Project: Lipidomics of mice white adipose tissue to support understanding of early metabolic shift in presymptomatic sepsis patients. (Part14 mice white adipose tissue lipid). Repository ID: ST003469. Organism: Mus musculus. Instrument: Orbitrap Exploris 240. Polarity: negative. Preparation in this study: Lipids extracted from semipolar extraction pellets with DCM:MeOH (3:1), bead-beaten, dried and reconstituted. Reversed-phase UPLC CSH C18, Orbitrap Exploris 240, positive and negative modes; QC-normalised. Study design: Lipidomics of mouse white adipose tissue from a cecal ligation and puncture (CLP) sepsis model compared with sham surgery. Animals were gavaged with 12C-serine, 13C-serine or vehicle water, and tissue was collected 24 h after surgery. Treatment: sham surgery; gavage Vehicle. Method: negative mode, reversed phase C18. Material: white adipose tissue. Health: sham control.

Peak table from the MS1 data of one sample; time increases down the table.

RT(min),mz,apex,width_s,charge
0.61,231.918,2.2e5,8,-
0.61,261.892,2.0e5,5,-
0.61,271.921,1.8e5,3,-
0.61,263.889,1.7e5,4,-
0.61,312.982,1.7e5,3,-
0.61,253.773,1.4e5,18,-
0.61,492.109,1.4e5,9,-
0.61,222.985,1.3e5,5,-
0.61,257.768,1.3e5,9,-
0.62,221.025,7.7e5,6,1
0.62,493.242,6.1e5,5,1
0.62,229.874,4.4e5,3,-
0.62,235.926,3.8e5,8,-
0.62,249.978,3.2e5,6,-
0.62,252.997,2.0e5,7,-
0.62,254.957,1.9e5,3,-
0.62,239.903,1.8e5,6,-
0.62,346.018,1.8e5,8,-
0.62,227.894,1.8e5,4,-
0.62,310.931,1.8e5,9,-
0.62,512.166,1.5e5,4,-
0.62,231.931,1.5e5,5,-
0.62,231.871,1.4e5,4,-
0.62,241.946,1.4e5,5,-
0.62,504.134,1.3e5,4,-
0.63,301.914,1.1e6,4,1
0.63,291.885,1.0e6,5,1
0.63,311.943,5.1e5,4,-
0.63,347.919,4.3e5,4,-
0.63,337.890,3.7e5,5,1
0.63,451.016,3.4e5,3,1
0.63,327.862,3.3e5,5,-
0.63,329.859,2.6e5,5,-
0.63,349.916,1.9e5,5,-
0.63,343.046,1.5e5,4,-
0.63,469.941,1.5e5,3,-
0.63,345.006,1.2e5,4,-
0.64,225.025,9.8e5,4,-
0.64,282.989,9.7e5,5,1
0.64,299.026,5.6e5,4,1
